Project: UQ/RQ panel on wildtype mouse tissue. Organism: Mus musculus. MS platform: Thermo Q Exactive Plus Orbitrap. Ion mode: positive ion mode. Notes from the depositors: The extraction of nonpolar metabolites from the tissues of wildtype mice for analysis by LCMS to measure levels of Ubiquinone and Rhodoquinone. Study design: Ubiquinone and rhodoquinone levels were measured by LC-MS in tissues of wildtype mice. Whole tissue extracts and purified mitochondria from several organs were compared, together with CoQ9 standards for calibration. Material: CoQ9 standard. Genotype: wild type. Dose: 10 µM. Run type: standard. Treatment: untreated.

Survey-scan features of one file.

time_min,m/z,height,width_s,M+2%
9.72,814.6,2.3e4,5,-
9.72,634.8,2.1e4,2,-
9.72,700.8,2.1e4,1,-
9.72,726.7,2.0e4,2,-
9.72,792.6,1.9e4,4,-
9.72,680.6,1.9e4,3,-
9.72,630.8,1.9e4,2,-
9.72,828.6,1.8e4,2,-
9.72,724.7,1.7e4,1,-
9.72,705.7,1.6e4,1,-
9.72,635.8,1.6e4,3,-
9.72,800.6,1.6e4,3,-
9.72,692.7,1.6e4,2,-
9.72,614.7,1.5e4,2,-
9.72,669.4,1.5e4,3,-
9.72,821.6,1.5e4,3,-
9.72,843.7,1.5e4,3,-
9.72,865.7,1.5e4,2,-
9.72,875.6,1.3e4,2,-
9.72,605.8,1.3e4,1,-
9.72,825.6,1.2e4,4,-
9.72,879.6,1.2e4,2,-
9.72,780.7,1.2e4,2,-
9.72,722.7,1.2e4,2,-
9.72,651.5,1.1e4,3,-
9.72,719.7,1.0e4,3,-
9.72,713.5,9.2e3,2,-
9.72,731.6,9.2e3,12,-
9.72,668.7,9.0e3,1,-
9.72,689.7,2.8e4,1,-
9.72,658.7,2.8e4,2,-
9.72,688.7,2.7e4,2,-
9.72,625.8,2.6e4,2,-
9.72,675.7,2.3e4,1,-
9.72,620.5,2.2e4,1,-
9.72,789.6,2.1e4,5,-
9.72,659.7,2.1e4,1,-
9.72,679.7,2.1e4,1,-
9.72,830.6,2.0e4,2,-
9.72,617.8,2.0e4,2,-
9.72,678.7,2.0e4,2,-
9.72,811.6,2.0e4,5,-
9.72,816.7,1.9e4,7,-
9.72,612.7,1.9e4,2,-
9.72,706.7,1.9e4,2,-
9.72,829.6,1.9e4,2,-
9.72,840.6,1.7e4,2,-
9.72,716.7,1.7e4,2,-
9.72,660.7,1.6e4,2,-
9.72,707.7,1.6e4,2,-
9.72,847.6,1.6e4,2,-
9.72,697.7,1.5e4,2,-
9.72,661.7,1.5e4,2,-
9.72,753.7,1.5e4,2,-
9.72,621.4,1.5e4,1,-
9.72,809.6,1.5e4,2,-
9.72,604.5,1.3e4,3,-
9.72,749.7,1.3e4,1,-
9.72,714.7,1.3e4,2,-
9.72,745.7,1.3e4,2,-
9.72,683.7,1.3e4,2,-
9.72,768.7,1.2e4,3,-
9.72,744.7,1.2e4,1,-
9.72,639.7,1.2e4,2,-
9.72,615.1,1.2e4,1,-
9.72,630.0,1.2e4,1,-
9.72,741.7,1.2e4,2,-
9.72,703.7,1.2e4,1,-
9.72,734.7,1.1e4,2,-
9.72,763.7,1.1e4,2,-
9.72,853.6,1.1e4,2,-
9.72,752.7,1.1e4,1,-
9.72,650.7,1.1e4,3,-
9.72,860.6,1.1e4,3,-
9.72,674.7,1.0e4,2,-
9.72,652.6,1.0e4,2,-
9.72,807.6,9.6e3,2,-
9.72,777.6,9.2e3,4,-
9.72,600.9,7.0e3,3,-
9.72,626.8,3.2e4,2,-
9.72,657.7,2.2e4,1,-
9.72,636.8,2.2e4,2,-
9.72,838.6,2.1e4,2,-
9.72,699.8,1.9e4,1,-
9.72,833.6,1.8e4,3,-
9.72,665.5,1.8e4,4,-
9.72,620.8,1.8e4,2,-
9.72,861.6,1.8e4,2,-
9.72,605.8,1.8e4,1,-
9.72,677.7,1.8e4,1,-
9.72,832.6,1.7e4,1,-
9.72,743.7,1.6e4,1,-
9.72,820.6,1.5e4,2,-
9.72,628.8,1.5e4,1,-
9.72,602.8,1.5e4,1,-
9.72,695.7,1.5e4,2,-
9.72,709.7,1.5e4,2,-
9.72,728.7,1.5e4,2,-
9.72,682.7,1.5e4,1,-
9.72,619.8,1.4e4,1,-
